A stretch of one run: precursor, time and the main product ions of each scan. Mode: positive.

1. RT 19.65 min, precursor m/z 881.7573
<mz>173.073 180.896 205.039 217.106 218.110 225.194 255.858 261.067 317.954 351.161 365.095 370.036 398.125 463.343 469.326 470.403 480.139 491.367 507.270 528.217 641.470 685.457 741.561 863.529 877.840 878.376 879.598 879.916</mz>
<height>166 163 130 999 214 157 127 124 115 124 112 118 124 115 124 118 145 115 151 115 115 124 157 121 121 115 124 130</height>

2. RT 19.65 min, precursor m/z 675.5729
<mz>130.083 138.128 162.906 171.006 177.123 184.890 193.120 205.130 211.098 217.106 219.107 239.052 249.091 250.998 266.926 373.293 405.036 440.277 522.597 581.109 637.394 641.944 648.480 671.708 672.467 673.329 673.605 673.649</mz>
<height>647 577 577 675 802 647 563 746 999 647 577 577 704 577 731 661 619 577 577 563 717 901 563 605 830 844 970 577</height>

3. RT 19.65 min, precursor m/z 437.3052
<mz>99.062 115.095 128.147 148.953 150.038 179.089 217.107 220.813 221.032 228.928 232.971 233.023 237.301 276.214 281.194 298.279 305.005 335.224 343.162 357.349 381.305 399.273 399.317 413.413 419.400 421.306 434.242 435.363</mz>
<height>541 416 468 510 500 406 479 572 437 489 427 510 385 385 406 385 427 468 489 396 396 531 427 999 396 406 427 396</height>

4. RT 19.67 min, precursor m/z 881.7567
<mz>75.925 84.924 105.866 217.105 218.104 253.118 270.973 277.936 285.203 372.955 407.282 439.229 449.115 449.330 451.074 455.281 465.362 475.957 601.477 666.010 676.130 688.492 706.917 720.575 775.522 800.525 879.620 879.786</mz>
<height>70 78 66 999 154 85 61 68 61 65 61 65 66 66 89 81 81 66 78 63 71 80 80 61 70 80 63 66</height>

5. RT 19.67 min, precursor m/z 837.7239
<mz>133.975 154.943 173.078 174.077 281.077 323.174 325.231 330.250 333.266 379.940 381.240 398.295 401.228 417.182 419.355 421.336 597.535 622.910 653.105 668.606 697.929 703.481 727.478 775.499 777.677 805.719 833.569 835.604</mz>
<height>196 208 999 172 168 165 172 204 168 227 215 176 243 184 176 180 153 184 157 157 192 157 200 157 219 196 180 176</height>

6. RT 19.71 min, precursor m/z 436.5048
<mz>175.027 176.970 183.208 192.139 225.221 229.051 235.130 249.199 251.276 254.256 264.189 278.208 289.176 289.209 309.120 331.028 349.190 357.352 358.361 360.338 374.860 383.283 421.356 422.385 434.213 434.286 434.367</mz>
<height>493 493 519 531 607 683 569 506 480 493 531 455 519 759 455 443 569 569 493 594 544 493 708 455 455 999 455</height>

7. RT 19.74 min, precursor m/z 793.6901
<mz>136.113 191.035 217.106 229.147 259.013 265.964 267.040 299.258 314.278 349.287 371.173 415.261 421.158 482.942 493.389 522.337 535.219 567.469 585.829 614.441 614.934 641.913 669.502 727.467 772.768 789.638 790.526 791.435</mz>
<height>744 726 744 908 963 817 817 744 835 853 708 763 835 853 799 763 708 799 763 708 817 999 708 890 744 944 781 872</height>

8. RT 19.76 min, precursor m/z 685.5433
<mz>195.080 196.101 217.076 217.103 251.080 272.285 273.100 288.124 290.239 293.142 299.961 314.976 321.181 321.281 386.242 405.228 420.280 498.352 529.424 616.815 617.498 639.963 642.240 665.973 683.206 683.405 683.551 683.633</mz>
<height>424 509 396 481 424 500 386 377 424 500 434 386 443 452 396 405 481 509 386 377 999 443 377 481 405 697 481 386</height>

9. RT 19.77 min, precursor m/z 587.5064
<mz>122.099 123.088 132.988 161.135 169.103 171.899 173.077 187.148 211.150 221.153 276.154 278.889 289.223 304.900 328.249 332.249 341.718 379.920 436.292 474.867 493.345 515.925 523.169 531.936 541.401 584.345 584.461 585.462</mz>
<height>396 338 396 388 330 421 999 462 355 479 363 338 446 404 454 363 446 347 338 363 421 338 421 437 388 570 520 380</height>

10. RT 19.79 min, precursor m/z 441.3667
<mz>132.126 140.962 159.962 229.192 236.988 255.803 269.951 291.154 315.152 337.141 340.864 341.835 367.043 371.155 377.081 381.274 385.295 390.205 416.185 421.347 422.387 423.349 438.245 438.289 438.407 439.335 439.408</mz>
<height>466 500 433 422 411 455 588 489 422 422 400 588 422 999 478 533 577 489 411 633 522 555 533 389 455 511 444</height>

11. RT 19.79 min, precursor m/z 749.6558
<mz>174.842 185.101 261.130 274.090 304.972 313.272 320.054 383.247 447.297 462.963 464.279 467.307 469.340 472.289 485.130 497.255 511.288 561.683 577.465 601.938 618.901 692.584 705.486 709.373 710.380 711.358 711.435 747.458</mz>
<height>443 670 443 494 556 525 515 443 474 443 453 638 577 505 525 494 999 556 474 494 494 484 505 834 525 546 463 628</height>

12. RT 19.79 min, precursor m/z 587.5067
<mz>45.051 133.098 135.006 173.079 173.135 177.128 196.126 217.105 219.180 226.946 266.922 271.119 299.296 317.921 351.293 358.058 372.827 373.303 398.834 450.307 492.349 502.956 521.008 540.433 541.398 584.884 585.417 585.490</mz>
<height>376 264 229 999 217 235 305 235 288 264 217 217 253 253 264 217 217 247 300 264 247 276 317 294 259 276 405 311</height>

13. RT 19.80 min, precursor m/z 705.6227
<mz>129.989 215.107 227.132 233.165 253.060 273.158 298.965 317.205 382.196 434.037 465.437 487.368 499.485 499.889 500.962 503.112 528.850 537.370 562.476 641.019 641.462 657.530 660.866 702.023 703.049 703.467 703.579 703.685</mz>
<height>489 500 599 466 655 611 566 711 489 444 566 444 533 611 611 444 522 511 621 489 999 444 489 444 599 621 489 821</height>

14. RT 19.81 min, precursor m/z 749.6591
<mz>174.082 217.119 243.939 265.964 272.967 290.964 355.258 362.917 405.271 408.056 416.310 448.211 467.291 511.280 519.333 526.279 579.457 588.532 611.826 613.743 624.662 669.463 686.397 695.509 709.376 714.974 737.758 738.623</mz>
<height>865 641 656 969 865 745 686 731 686 805 701 760 701 641 760 656 805 701 656 626 656 999 805 671 686 731 656 686</height>

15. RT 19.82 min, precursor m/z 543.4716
<mz>147.004 150.123 169.009 200.956 226.898 229.008 252.275 306.897 318.247 326.940 337.141 389.211 394.676 411.157 415.190 441.283 455.317 481.284 483.242 490.144 493.754 501.310 540.337 540.460 540.854 541.290 541.348 541.418</mz>
<height>500 468 447 343 395 562 552 999 364 395 468 375 458 604 447 406 375 437 395 395 531 541 479 437 375 687 562 343</height>

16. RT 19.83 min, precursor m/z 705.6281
<mz>58.890 115.074 117.086 162.941 226.952 243.814 245.105 258.167 265.260 305.154 336.331 361.945 362.917 377.287 419.200 430.913 441.299 561.482 584.986 608.844 641.469 688.595 702.519 703.434 703.484 703.526 703.672 705.635</mz>
<height>562 737 612 562 824 662 775 637 550 550 550 587 600 662 637 762 550 562 624 550 575 562 649 749 587 999 624 849</height>

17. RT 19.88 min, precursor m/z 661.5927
<mz>109.098 121.028 145.066 173.078 204.105 371.168 373.154 385.921 387.314 398.851 440.209 453.325 456.831 469.940 482.950 487.057 496.277 506.399 521.409 534.570 568.920 591.470 591.599 597.991 620.994 658.379 659.625 661.601</mz>
<height>679 519 559 746 706 999 639 546 652 599 586 639 626 559 706 666 586 599 573 586 573 852 613 546 599 559 546 613</height>

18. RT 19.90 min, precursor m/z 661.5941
<mz>157.104 158.023 182.130 190.936 226.955 243.150 251.115 261.127 301.131 330.120 363.996 383.135 392.037 415.294 422.880 445.046 466.311 495.258 504.574 572.415 593.921 596.290 621.382 645.412 658.410 659.084 659.299 659.616</mz>
<height>500 523 511 558 546 662 767 523 511 500 523 592 674 558 685 511 592 581 511 511 604 697 511 639 999 523 558 558</height>

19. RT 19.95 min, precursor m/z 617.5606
<mz>129.988 135.002 158.959 173.076 215.072 217.099 226.946 233.223 304.963 325.281 365.970 439.930 465.362 471.072 485.390 520.265 533.995 573.487 584.352 602.453 614.396 614.514 615.156 615.369 615.491</mz>
<height>285 391 338 999 330 330 248 308 270 368 263 300 293 270 458 330 270 346 255 323 323 278 398 263 616</height>

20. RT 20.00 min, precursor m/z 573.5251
<mz>106.952 129.987 154.851 158.972 238.209 243.934 244.930 252.102 265.973 280.066 294.932 302.873 370.306 371.162 437.186 437.228 441.300 502.911 507.375 515.878 537.923 540.354 546.143 557.475 570.305 571.285 571.375 571.415</mz>
<height>400 455 566 999 433 477 500 444 544 411 422 555 510 555 444 455 500 433 477 466 444 444 544 411 477 599 477 422</height>

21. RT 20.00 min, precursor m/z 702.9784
<mz>122.154 158.963 159.972 180.987 220.130 226.953 228.949 359.042 362.925 371.168 383.898 386.448 393.289 404.266 430.913 431.924 432.914 498.903 543.096 561.476 566.883 576.214 635.899 655.587 670.457 681.946 683.735 700.552</mz>
<height>78 425 83 93 83 999 87 87 351 78 91 76 74 93 696 83 93 148 82 76 468 76 74 80 76 82 97 85</height>

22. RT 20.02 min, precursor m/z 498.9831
<mz>82.085 158.964 211.106 224.084 226.951 227.952 230.927 257.116 265.965 294.936 297.165 353.760 362.926 363.925 363.970 392.343 430.277 430.907 431.082 432.923 455.310 456.129 456.310 463.293 496.326 497.108 497.371 497.406</mz>
<height>67 181 51 50 999 117 57 58 54 198 69 59 210 90 57 80 61 245 73 58 201 53 108 54 67 53 98 53</height>

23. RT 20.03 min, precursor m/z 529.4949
<mz>136.114 158.967 226.945 265.967 279.108 287.323 294.929 297.738 334.370 355.049 362.926 382.928 393.197 417.331 426.927 430.911 454.036 463.305 482.254 495.831 497.335 510.586 526.286 526.834 527.323 527.395 529.496</mz>
<height>303 193 999 193 270 215 276 204 364 215 326 204 293 265 215 370 210 166 232 243 221 226 193 276 204 237 210</height>

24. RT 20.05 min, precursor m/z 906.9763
<mz>142.080 154.122 158.148 158.965 159.960 226.951 227.243 265.953 268.971 294.933 297.951 301.220 362.926 430.911 456.324 492.403 498.898 502.375 521.130 566.899 634.883 635.882 702.854 703.850 770.846 786.982 815.815 838.845</mz>
<height>86 73 73 131 87 999 66 83 66 68 79 68 199 102 81 121 175 68 65 189 324 76 147 117 215 87 65 131</height>

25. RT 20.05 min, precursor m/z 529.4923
<mz>107.969 158.966 211.995 217.114 226.947 265.947 291.242 309.220 330.238 333.166 362.934 373.349 385.228 413.481 413.853 423.365 430.915 457.485 463.194 465.371 476.898 482.210 487.271 498.907 501.403 508.680 514.424 526.331</mz>
<height>248 648 357 291 999 266 254 370 236 236 273 273 260 236 248 297 484 242 254 285 230 321 248 333 279 266 266 236</height>

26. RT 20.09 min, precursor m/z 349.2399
<mz>192.244 210.047 216.927 290.242 316.933 323.235 329.707 341.689 344.206</mz>
<height>884 711 750 884 692 711 672 999 788</height>

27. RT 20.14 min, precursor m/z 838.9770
<mz>48.974 156.189 158.964 173.079 191.232 206.892 226.803 226.951 227.949 243.944 248.924 294.939 359.130 362.926 396.098 419.045 430.913 431.915 498.899 532.855 543.116 566.884 567.917 634.872 702.867 702.945 770.837 775.490</mz>
<height>30 30 182 45 31 33 32 999 40 33 34 112 33 265 37 32 192 53 176 31 30 295 98 136 196 42 50 38</height>

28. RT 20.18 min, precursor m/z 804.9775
<mz>90.972 145.889 158.964 168.992 177.133 192.774 226.951 227.956 271.861 273.876 294.941 296.950 330.995 362.927 363.926 430.915 431.917 436.313 436.945 498.897 500.896 566.890 570.582 634.883 671.500 672.527 702.857 770.841</mz>
<height>78 95 198 64 92 68 999 116 67 67 93 76 71 507 91 763 154 64 62 187 137 151 71 242 89 65 348 170</height>

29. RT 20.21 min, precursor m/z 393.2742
<mz>144.986 158.968 226.953 244.121 267.706 294.157 323.216 324.925 333.854 340.402</mz>
<height>999 666 759 980 684 777 943 703 722 684</height>

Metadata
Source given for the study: Microbial and fungal isolates from lichen
Instrument: maXis
Material: agar culture extract
Dataset: Lichen isolates
Repository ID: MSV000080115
